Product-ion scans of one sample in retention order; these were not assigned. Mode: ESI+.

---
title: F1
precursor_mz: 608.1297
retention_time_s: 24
mass: [112.896, 114.893, 136.939, 262.929, 278.900, 284.972, 292.874, 360.958, 428.082, 443.911, 480.923, 525.910, 548.016, 608.132]
I: [13, 10, 10, 11, 15, 15, 9, 16, 9, 12, 10, 17, 12, 100]

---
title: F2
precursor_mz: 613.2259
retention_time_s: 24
mass: [120.966, 186.995, 202.969, 268.998, 284.973, 300.946, 351.000, 366.975, 433.005, 448.979, 515.008, 530.982, 531.986, 613.234]
I: [8, 8, 32, 27, 100, 3, 3, 12, 16, 81, 11, 45, 2, 5]

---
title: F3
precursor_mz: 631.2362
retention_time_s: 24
mass: [138.938, 202.969, 284.972, 286.970, 299.139, 302.945, 448.977, 450.982, 466.950, 513.212, 532.978, 548.955, 613.227, 631.239]
I: [31, 20, 34, 40, 61, 59, 21, 22, 93, 25, 29, 54, 23, 100]

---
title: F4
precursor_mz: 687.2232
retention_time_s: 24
mass: [260.928, 276.900, 284.972, 300.945, 424.939, 440.910, 448.978, 465.126, 483.127, 522.911, 546.956, 589.003, 605.242, 627.215]
I: [28, 61, 53, 30, 35, 52, 24, 29, 38, 100, 23, 26, 26, 67]

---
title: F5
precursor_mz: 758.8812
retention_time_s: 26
mass: [136.939, 218.942, 234.916, 300.945, 316.919, 398.922, 464.950, 480.924, 496.899, 562.927, 578.900, 594.875, 660.902, 758.881]
I: [17, 27, 15, 41, 65, 23, 12, 55, 29, 31, 75, 19, 35, 100]

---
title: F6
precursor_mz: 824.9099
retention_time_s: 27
mass: [218.943, 284.971, 300.946, 316.919, 382.949, 398.923, 464.951, 480.926, 546.954, 562.928, 644.930, 660.902, 726.932, 824.911]
I: [14, 13, 40, 26, 12, 13, 33, 28, 24, 51, 31, 22, 26, 100]

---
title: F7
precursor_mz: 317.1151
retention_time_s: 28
mass: [85.030, 86.032, 136.939, 152.974, 160.903, 197.103, 218.942, 227.115, 234.916, 257.137, 271.111, 299.139, 300.109, 317.114]
I: [2, 2, 29, 1, 1, 1, 14, 1, 5, 6, 1, 8, 2, 100]

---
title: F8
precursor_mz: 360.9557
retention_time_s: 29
mass: [120.968, 136.938, 136.976, 163.073, 263.111, 274.909, 278.954, 279.040, 279.086, 279.116, 279.153, 301.143, 316.960, 360.959]
I: [5, 4, 14, 6, 4, 7, 59, 8, 12, 15, 14, 6, 6, 100]

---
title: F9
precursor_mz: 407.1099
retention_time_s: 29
mass: [105.069, 160.902, 243.016, 286.972, 324.908, 325.099, 325.151, 329.245, 343.264, 347.119, 389.266, 390.191, 390.283, 407.110]
I: [6, 11, 6, 5, 7, 9, 4, 7, 6, 7, 7, 14, 8, 100]

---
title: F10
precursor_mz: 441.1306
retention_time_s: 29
mass: [97.101, 112.897, 160.902, 204.078, 237.111, 247.073, 253.083, 277.085, 359.210, 381.119, 409.158, 423.268, 441.130]
I: [1, 1, 2, 1, 1, 2, 1, 4, 1, 1, 2, 1, 100]

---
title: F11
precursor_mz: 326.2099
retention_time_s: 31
mass: [59.051, 88.077, 88.114, 98.984, 135.115, 159.112, 251.004, 263.207, 266.150, 273.187, 291.203, 309.147, 309.219, 326.209]
I: [6, 3, 8, 4, 5, 2, 3, 6, 5, 7, 19, 2, 13, 100]

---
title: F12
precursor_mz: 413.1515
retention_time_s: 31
mass: [105.068, 219.088, 283.102, 315.152, 325.175, 331.156, 353.162, 353.198, 378.277, 395.207, 395.243, 395.286, 396.315, 413.155]
I: [26, 15, 24, 14, 14, 33, 34, 30, 19, 26, 57, 53, 16, 100]

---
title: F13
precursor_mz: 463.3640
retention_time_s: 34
mass: [88.114, 376.260, 463.364]
I: [78, 20, 100]

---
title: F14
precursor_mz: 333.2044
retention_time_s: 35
mass: [77.040, 98.980, 105.033, 106.037, 149.059, 150.062, 228.199, 284.153, 298.246, 315.230, 316.126, 316.256, 333.204]
I: [3, 2, 11, 6, 97, 100, 4, 2, 8, 2, 14, 7, 28]

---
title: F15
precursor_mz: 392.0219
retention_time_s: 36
mass: [88.110, 149.024, 229.149, 292.203, 293.187, 310.233, 310.263, 339.236, 350.987, 357.203, 357.243, 376.261]
I: [3, 10, 3, 4, 9, 5, 4, 9, 3, 3, 3, 100]

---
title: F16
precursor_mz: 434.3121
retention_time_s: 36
mass: [59.063, 119.086, 120.089, 121.093, 135.080, 136.083, 137.085, 282.140, 374.242, 376.257, 389.187, 416.316, 417.217, 434.313]
I: [16, 4, 3, 2, 2, 2, 1, 1, 1, 2, 2, 1, 13, 100]

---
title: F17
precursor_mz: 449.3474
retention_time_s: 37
mass: [74.098, 292.206, 293.215, 302.189, 376.259, 377.262, 432.208, 449.348]
I: [20, 1, 1, 1, 12, 1, 1, 100]

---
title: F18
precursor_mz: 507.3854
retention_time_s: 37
mass: [115.084, 132.111, 132.139, 376.258, 385.123, 398.247, 409.162, 411.200, 425.138, 425.161, 447.178, 447.257, 490.342, 507.391]
I: [5, 4, 100, 9, 3, 3, 5, 3, 23, 7, 5, 10, 9, 86]

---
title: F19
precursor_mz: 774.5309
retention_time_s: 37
mass: [398.241, 399.245]
I: [100, 97]

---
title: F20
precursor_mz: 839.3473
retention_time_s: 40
mass: [88.112, 425.145, 453.166, 463.363, 464.367, 839.352]
I: [3, 7, 100, 24, 30, 16]

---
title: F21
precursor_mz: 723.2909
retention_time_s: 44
mass: [337.105, 337.201, 337.234, 409.174, 723.291]
I: [100, 2, 2, 21, 29]

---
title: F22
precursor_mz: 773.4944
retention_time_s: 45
mass: [331.130, 387.193, 398.240, 409.174, 773.492]
I: [18, 44, 100, 2, 56]

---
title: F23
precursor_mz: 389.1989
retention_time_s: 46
mass: [175.014, 176.018, 177.020, 228.050, 231.077, 232.081, 233.083, 275.069, 276.070, 277.071, 331.128, 332.134, 333.136, 389.199]
I: [17, 15, 16, 2, 3, 2, 2, 3, 6, 7, 3, 27, 81, 100]

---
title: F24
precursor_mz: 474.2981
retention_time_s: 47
mass: [88.077, 88.114, 175.016, 331.130, 332.133, 387.191, 388.196, 474.295]
I: [8, 67, 3, 10, 2, 14, 3, 100]

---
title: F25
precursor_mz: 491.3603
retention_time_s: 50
mass: [308.197, 331.130, 332.135, 374.243, 379.165, 388.198, 392.254, 409.174, 431.347, 437.343, 455.354, 473.365, 474.270, 491.361]
I: [18, 6, 11, 15, 6, 18, 39, 48, 6, 6, 8, 12, 18, 100]

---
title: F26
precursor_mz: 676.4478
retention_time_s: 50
mass: [242.248, 290.268, 616.175, 617.187]
I: [3, 100, 31, 2]

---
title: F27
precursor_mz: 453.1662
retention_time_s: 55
mass: [239.145, 240.047, 240.153, 295.173, 333.132, 389.326, 389.342, 393.170, 393.195, 393.236, 417.335, 435.319, 436.367, 453.165]
I: [1, 2, 1, 3, 1, 2, 2, 2, 3, 1, 3, 2, 4, 100]

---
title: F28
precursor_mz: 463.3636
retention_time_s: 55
mass: [59.063, 88.113, 245.149, 301.217, 365.146, 376.261, 381.109, 399.322, 403.139, 403.203, 427.315, 445.278, 445.328, 463.363]
I: [3, 29, 3, 1, 1, 4, 3, 1, 4, 1, 2, 1, 2, 100]

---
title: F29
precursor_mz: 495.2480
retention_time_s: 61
mass: [59.062, 184.073, 185.074, 312.265, 349.165, 389.334, 409.172, 435.271, 437.375, 477.306, 477.370, 477.393, 493.666, 495.247]
I: [1, 14, 5, 1, 1, 3, 4, 2, 3, 2, 4, 1, 1, 100]

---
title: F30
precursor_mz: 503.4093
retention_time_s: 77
mass: [129.057, 203.176, 270.232, 288.241, 317.203, 331.282, 361.271, 362.275, 371.300, 444.255, 467.387, 485.284, 485.394, 503.410]
I: [4, 4, 8, 7, 4, 11, 10, 100, 6, 6, 8, 40, 8, 54]

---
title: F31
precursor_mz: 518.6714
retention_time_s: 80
mass: [104.110, 124.995, 159.064, 184.071, 381.297, 447.366, 455.189, 459.247, 464.366, 465.373, 483.381, 501.397]
I: [4, 27, 33, 100, 40, 15, 90, 56, 15, 15, 35, 63]

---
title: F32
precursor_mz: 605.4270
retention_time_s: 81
mass: [86.097, 104.108, 184.072, 230.244, 282.109, 352.157, 461.201, 483.246, 520.338, 534.354, 547.217, 575.309, 603.495, 605.430]
I: [15, 2, 2, 1, 1, 3, 1, 2, 3, 7, 1, 2, 1, 100]

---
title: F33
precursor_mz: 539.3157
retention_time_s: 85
mass: [104.108, 319.194, 337.274, 391.357, 455.186, 502.328, 503.332, 503.409, 504.411, 509.776, 510.279, 521.419, 522.422, 539.313]
I: [12, 4, 3, 3, 7, 13, 3, 7, 4, 5, 2, 18, 3, 100]

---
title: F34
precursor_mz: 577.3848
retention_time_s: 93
mass: [104.110, 314.276, 456.186, 459.247, 460.251, 463.378, 518.297, 518.325, 519.325, 525.891, 547.287, 559.365, 559.469, 577.381]
I: [2, 2, 2, 2, 10, 3, 2, 3, 28, 3, 2, 11, 2, 100]

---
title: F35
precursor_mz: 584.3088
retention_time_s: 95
mass: [104.107, 184.072, 421.228, 496.339, 497.341, 503.404, 518.318, 521.418, 524.328, 525.238, 549.449, 566.388, 582.428, 584.310]
I: [7, 4, 17, 9, 36, 2, 2, 4, 11, 23, 8, 5, 3, 100]

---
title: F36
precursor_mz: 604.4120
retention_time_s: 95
mass: [104.107, 133.083, 184.073, 460.247, 519.325, 528.343, 533.393, 544.331, 546.354, 587.400, 587.427]
I: [2, 3, 17, 7, 26, 6, 3, 5, 100, 5, 4]

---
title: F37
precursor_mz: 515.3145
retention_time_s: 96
mass: [104.108, 162.946, 240.099, 313.273, 419.189, 431.189, 449.197, 475.212, 478.259, 478.329, 479.333, 485.776, 486.281, 515.314]
I: [14, 2, 2, 5, 2, 3, 1, 2, 3, 15, 2, 6, 2, 100]

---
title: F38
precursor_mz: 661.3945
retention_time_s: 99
mass: [104.107, 184.073, 431.188, 431.683, 459.245, 482.736, 483.236, 494.234, 518.329, 534.286, 534.793, 601.313, 602.314, 661.391]
I: [7, 5, 11, 6, 9, 55, 14, 7, 6, 97, 23, 29, 5, 100]

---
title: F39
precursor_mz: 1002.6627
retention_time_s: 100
mass: [104.107, 478.330, 496.339, 497.343, 510.357, 518.322, 754.990, 755.491, 910.537, 991.672, 992.674, 999.411, 999.912, 1002.657]
I: [1, 1, 7, 1, 1, 4, 1, 1, 1, 12, 4, 1, 1, 100]

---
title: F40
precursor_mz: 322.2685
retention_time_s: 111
mass: [95.084, 151.097, 151.106, 269.223, 287.241, 305.250, 305.266]
I: [15, 100, 29, 38, 13, 27, 40]

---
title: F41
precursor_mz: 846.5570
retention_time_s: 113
mass: [463.220, 485.266, 544.339, 566.319, 846.561]
I: [16, 15, 60, 8, 100]

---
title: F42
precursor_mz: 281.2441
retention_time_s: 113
mass: [57.073, 81.074, 97.105, 121.027, 122.037, 135.114, 149.024, 150.026, 151.027, 165.126, 206.089, 207.091, 263.238, 281.248]
I: [7, 7, 5, 11, 5, 5, 66, 93, 100, 8, 5, 13, 18, 14]

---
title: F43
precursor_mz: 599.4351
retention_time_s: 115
mass: [104.106, 163.112, 219.173, 319.194, 337.205, 470.226, 526.288, 599.434]
I: [3, 3, 2, 95, 23, 4, 3, 100]

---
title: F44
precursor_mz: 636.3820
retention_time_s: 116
mass: [125.000, 184.073, 453.323, 473.265, 615.463, 634.334, 636.386]
I: [1, 19, 1, 1, 1, 2, 100]

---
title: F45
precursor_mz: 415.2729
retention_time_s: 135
mass: [295.195, 313.205, 331.216, 355.217, 355.253, 373.228, 415.278]
I: [100, 46, 6, 10, 6, 4, 3]

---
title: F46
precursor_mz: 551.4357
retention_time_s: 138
mass: [59.062, 146.982, 184.073, 185.079, 295.194, 313.206, 341.305, 341.328, 487.274, 491.301, 491.361, 533.441, 533.456, 551.428]
I: [16, 15, 44, 17, 84, 62, 45, 13, 34, 18, 18, 21, 37, 100]

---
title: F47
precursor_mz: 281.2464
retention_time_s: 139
mass: [57.071, 81.070, 109.101, 121.028, 122.031, 123.035, 149.023, 150.026, 151.028, 205.086, 206.089, 207.092, 263.136, 281.248]
I: [3, 3, 3, 3, 8, 3, 60, 86, 100, 5, 5, 11, 3, 13]

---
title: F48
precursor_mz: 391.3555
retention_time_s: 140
mass: [71.086, 113.132, 149.023, 167.033, 261.149, 279.159, 391.357]
I: [3, 2, 100, 14, 2, 6, 9]

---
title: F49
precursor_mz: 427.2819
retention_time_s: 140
mass: [59.069, 85.031, 100.114, 307.193, 315.256, 324.326, 341.133, 367.281, 368.289, 377.303, 383.184, 391.357, 392.369, 427.280]
I: [1, 5, 2, 6, 3, 36, 3, 5, 3, 2, 4, 8, 4, 100]

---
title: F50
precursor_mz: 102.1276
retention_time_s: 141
mass: [58.067, 60.047, 60.084, 74.100, 102.129]
I: [7, 100, 24, 3, 85]

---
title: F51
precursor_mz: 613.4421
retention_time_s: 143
mass: [104.107, 279.231, 280.234, 392.358, 406.372, 436.349, 450.264, 553.359, 560.472, 577.476, 578.485, 595.262, 596.494, 613.443]
I: [5, 3, 5, 6, 6, 9, 7, 3, 26, 3, 47, 4, 42, 100]

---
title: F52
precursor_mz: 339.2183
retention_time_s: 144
mass: [107.088, 114.960, 149.132, 185.014, 233.191, 261.221, 279.230, 321.213, 321.233, 321.279]
I: [3, 4, 4, 2, 4, 4, 6, 100, 3, 3]

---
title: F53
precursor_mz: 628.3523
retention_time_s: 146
mass: [104.108, 105.111, 465.236, 487.280, 546.354, 568.338, 611.472, 626.460, 628.354]
I: [100, 20, 27, 45, 90, 14, 3, 4, 59]

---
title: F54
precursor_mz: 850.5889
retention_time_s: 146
mass: [104.108, 465.236, 487.280, 546.354, 568.336, 850.593]
I: [2, 20, 15, 72, 8, 100]

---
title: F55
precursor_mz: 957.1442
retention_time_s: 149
mass: [104.107, 487.279, 488.281, 546.352, 547.356, 786.483, 786.985, 816.017, 816.518, 901.463, 957.146]
I: [12, 14, 2, 68, 11, 3, 1, 22, 16, 5, 100]

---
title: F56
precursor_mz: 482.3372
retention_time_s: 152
mass: [310.310, 341.306, 421.272, 464.314]
I: [9, 100, 7, 31]

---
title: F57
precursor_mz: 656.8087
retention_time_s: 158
mass: [525.180, 526.182, 527.185, 528.189, 581.243, 582.245, 583.249, 584.251, 637.305, 638.307, 639.312, 640.314, 654.331, 656.811]
I: [8, 3, 6, 5, 32, 11, 21, 32, 85, 23, 30, 100, 10, 16]

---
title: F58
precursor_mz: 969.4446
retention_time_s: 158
mass: [643.313, 644.316, 651.300, 651.805, 659.287, 660.291, 661.322, 662.335, 909.243, 969.451]
I: [15, 3, 11, 5, 52, 11, 8, 2, 1, 100]

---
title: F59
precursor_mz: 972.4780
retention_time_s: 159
mass: [581.244, 582.247, 637.307, 638.311, 654.333, 655.336, 972.484]
I: [15, 2, 100, 20, 29, 6, 18]

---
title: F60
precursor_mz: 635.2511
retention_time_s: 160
mass: [184.073, 337.023, 337.208, 355.211, 361.163, 373.216, 373.233, 393.086, 469.123, 525.180, 575.361, 581.245, 617.449, 635.245]
I: [24, 32, 24, 64, 14, 7, 28, 29, 52, 45, 36, 100, 9, 33]

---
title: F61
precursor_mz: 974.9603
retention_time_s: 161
mass: [581.242, 582.246, 637.305, 638.308, 639.310, 654.331, 655.333, 659.287, 660.290, 966.446, 966.946, 974.959]
I: [14, 2, 100, 19, 2, 16, 4, 73, 12, 3, 2, 59]

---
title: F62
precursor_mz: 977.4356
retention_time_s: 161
mass: [659.286, 659.787, 660.289, 977.437]
I: [100, 3, 19, 67]

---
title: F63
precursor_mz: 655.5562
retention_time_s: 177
mass: [59.063, 337.023, 394.087, 444.347, 470.113, 525.173, 526.182, 581.239, 582.243, 638.305, 639.308, 655.559]
I: [5, 2, 3, 3, 3, 3, 11, 7, 42, 100, 2, 25]

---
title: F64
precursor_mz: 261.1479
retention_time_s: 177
mass: [98.976, 99.978, 116.988, 140.000, 140.982, 141.008, 158.994, 159.035, 160.035, 177.044, 201.031, 201.063, 220.098]
I: [100, 13, 2, 34, 21, 8, 3, 15, 26, 11, 12, 15, 3]

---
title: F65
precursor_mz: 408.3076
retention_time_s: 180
mass: [81.019, 149.022, 164.103, 178.118, 192.135, 206.152, 221.174, 222.183, 248.162, 250.177, 266.172, 362.302, 406.292, 408.307]
I: [14, 7, 7, 8, 6, 10, 63, 6, 7, 100, 34, 25, 21, 65]

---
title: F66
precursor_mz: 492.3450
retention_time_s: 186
mass: [86.097, 102.129, 124.998, 163.017, 251.047, 307.110, 363.172, 419.234, 429.107, 432.355, 433.266, 475.295, 490.755, 492.343]
I: [2, 2, 2, 2, 4, 5, 14, 5, 1, 1, 7, 14, 1, 100]

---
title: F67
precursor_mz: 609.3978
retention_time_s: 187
mass: [165.089, 167.069, 195.064, 301.140, 302.148, 433.366, 436.196, 463.301, 507.328, 527.275, 577.259, 577.452, 591.480, 609.397]
I: [2, 12, 6, 3, 2, 52, 3, 3, 4, 3, 2, 2, 7, 100]

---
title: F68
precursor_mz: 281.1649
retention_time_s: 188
mass: [57.074, 69.073, 121.031, 123.128, 149.023, 150.026, 151.028, 179.177, 205.082, 206.090, 207.090, 245.225, 263.235, 281.167]
I: [7, 3, 4, 4, 69, 78, 100, 3, 3, 10, 14, 7, 13, 11]

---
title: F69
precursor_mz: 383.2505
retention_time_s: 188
mass: [301.140, 322.189, 323.225, 341.235, 359.247, 383.254]
I: [3, 2, 100, 40, 4, 26]

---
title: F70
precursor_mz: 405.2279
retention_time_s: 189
mass: [67.063, 81.071, 95.087, 145.102, 149.023, 195.138, 323.225, 327.283, 341.236, 345.214, 345.299, 364.076, 364.254, 405.230]
I: [5, 3, 4, 3, 13, 3, 47, 6, 15, 4, 3, 3, 4, 100]

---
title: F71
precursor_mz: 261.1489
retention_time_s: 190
mass: [98.975, 99.979, 140.000, 141.005, 158.998, 159.031, 169.086, 177.028, 177.043, 201.028, 201.067, 243.170]
I: [100, 23, 60, 54, 33, 29, 20, 7, 7, 7, 15, 24]

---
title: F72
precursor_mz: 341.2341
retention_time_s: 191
mass: [57.076, 95.087, 152.059, 165.086, 229.039, 263.238, 265.066, 273.250, 281.246, 299.256, 301.142, 309.282, 323.227, 341.235]
I: [12, 13, 26, 14, 8, 10, 7, 13, 44, 48, 21, 13, 100, 73]

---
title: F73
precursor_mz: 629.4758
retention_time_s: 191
mass: [199.020, 453.368, 547.364, 551.302, 571.213, 597.443, 599.458, 612.502, 629.478]
I: [3, 5, 1, 1, 3, 1, 2, 2, 100]

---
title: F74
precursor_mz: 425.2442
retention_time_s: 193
mass: [80.948, 237.149, 238.152, 323.225, 324.228, 341.236, 342.240, 343.194, 360.250, 365.256, 367.280, 384.250, 407.311, 425.246]
I: [5, 6, 7, 30, 100, 15, 50, 13, 5, 5, 7, 9, 5, 14]

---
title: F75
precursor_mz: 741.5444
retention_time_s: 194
mass: [184.074, 323.226, 368.284, 397.291, 413.268, 414.271, 558.488, 659.285, 681.500, 681.536, 682.469, 683.413, 724.535, 741.542]
I: [3, 2, 1, 7, 2, 2, 1, 3, 3, 6, 2, 1, 1, 100]

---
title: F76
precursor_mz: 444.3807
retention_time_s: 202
mass: [59.062, 185.115, 199.168, 310.215, 311.296, 323.225, 324.228, 325.306, 341.234, 342.240, 363.359, 399.246, 427.374, 444.378]
I: [95, 3, 3, 3, 7, 5, 17, 4, 3, 9, 3, 4, 3, 100]

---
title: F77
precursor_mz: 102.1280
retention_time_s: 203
mass: [58.068, 60.047, 60.084, 74.098, 102.130]
I: [7, 100, 25, 3, 90]

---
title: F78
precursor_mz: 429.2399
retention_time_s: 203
mass: [67.055, 88.111, 137.101, 165.092, 184.074, 301.147, 310.277, 356.258, 412.228, 412.356, 429.240]
I: [2, 2, 3, 7, 3, 5, 5, 4, 8, 6, 100]

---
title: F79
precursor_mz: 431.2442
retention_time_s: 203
mass: [135.117, 163.154, 165.091, 227.166, 228.194, 311.293, 311.307, 312.299, 349.239, 370.988, 389.238, 413.352, 414.380, 431.245]
I: [1, 2, 1, 1, 2, 4, 2, 21, 4, 3, 2, 1, 1, 100]

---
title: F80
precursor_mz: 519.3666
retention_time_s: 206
mass: [59.063, 89.115, 129.100, 159.071, 221.120, 223.091, 314.275, 393.333, 459.341, 460.266, 475.368, 519.364]
I: [1, 1, 2, 2, 1, 1, 2, 14, 6, 1, 2, 100]

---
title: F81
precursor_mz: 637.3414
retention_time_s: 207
mass: [165.032, 239.086, 241.061, 297.127, 337.024, 353.186, 393.080, 469.115, 525.181, 525.211, 537.323, 581.241, 581.276, 637.339]
I: [2, 1, 2, 2, 3, 8, 2, 2, 8, 3, 1, 19, 17, 100]

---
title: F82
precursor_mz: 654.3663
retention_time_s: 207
mass: [165.028, 311.294, 353.183, 353.195, 393.090, 469.134, 525.175, 525.210, 581.236, 581.276, 637.305, 637.339, 654.369]
I: [3, 4, 3, 3, 3, 3, 8, 2, 21, 8, 77, 100, 14]

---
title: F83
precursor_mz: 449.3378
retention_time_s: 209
mass: [59.063, 121.101, 449.341]
I: [73, 3, 100]

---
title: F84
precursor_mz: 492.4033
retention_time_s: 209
mass: [88.113, 100.112, 102.128, 124.998, 251.048, 307.110, 363.171, 419.235, 432.339, 433.271, 436.228, 475.298, 475.375, 492.402]
I: [4, 4, 100, 4, 15, 29, 51, 31, 4, 10, 5, 73, 3, 54]

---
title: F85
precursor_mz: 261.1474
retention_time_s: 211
mass: [98.976, 99.979, 116.988, 140.002, 141.005, 158.997, 159.033, 159.999, 160.035, 177.043, 178.045, 181.099, 201.025, 201.063]
I: [100, 24, 7, 39, 25, 17, 24, 17, 25, 8, 9, 7, 21, 9]

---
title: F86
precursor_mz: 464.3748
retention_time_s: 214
mass: [74.098, 88.112, 165.090, 171.138, 177.091, 341.018, 359.027, 404.371, 429.092, 429.376, 446.368, 446.400, 447.115, 464.376]
I: [81, 4, 19, 14, 4, 8, 3, 7, 10, 8, 8, 7, 13, 100]

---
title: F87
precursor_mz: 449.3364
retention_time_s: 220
mass: [59.062, 149.024, 333.310, 389.189, 389.344, 393.080, 431.345, 431.387, 449.334]
I: [100, 15, 2, 2, 6, 2, 2, 7, 77]

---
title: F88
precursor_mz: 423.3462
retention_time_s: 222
mass: [147.112, 149.020, 150.027, 155.105, 207.209, 302.975, 391.354, 405.371, 423.342]
I: [1, 1, 7, 4, 4, 6, 6, 13, 100]

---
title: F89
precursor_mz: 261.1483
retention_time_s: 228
mass: [98.976, 99.979, 140.001, 141.005, 158.013, 158.993, 159.032, 159.998, 160.036, 201.021, 201.063, 201.118, 220.088, 244.122]
I: [100, 22, 33, 13, 9, 14, 35, 8, 15, 20, 7, 6, 18, 9]

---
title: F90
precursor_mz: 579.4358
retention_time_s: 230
mass: [155.102, 279.231, 300.204, 301.140, 302.220, 419.349, 421.360, 433.364, 525.461, 543.477, 544.471, 561.486, 562.475, 579.437]
I: [1, 4, 1, 23, 1, 2, 1, 1, 2, 6, 2, 24, 3, 100]

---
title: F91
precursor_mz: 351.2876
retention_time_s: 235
mass: [57.076, 69.071, 74.098, 81.070, 112.074, 137.134, 275.274, 315.305, 333.316, 334.304, 351.287]
I: [1, 1, 1, 1, 1, 1, 1, 1, 5, 1, 100]

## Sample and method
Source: Homo sapiens
Study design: Serum lipidomics of patients with secondary progressive multiple sclerosis (SPMS) compared with benign multiple sclerosis (BMS). The aim is to find lipid biomarkers that distinguish SPMS from BMS. Pooled plasma, lipid standards and experiment pool runs serve as controls.
Preparation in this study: Serum lipid extraction.
Material: serum
Method: LC-QTOF positive mode
Clinical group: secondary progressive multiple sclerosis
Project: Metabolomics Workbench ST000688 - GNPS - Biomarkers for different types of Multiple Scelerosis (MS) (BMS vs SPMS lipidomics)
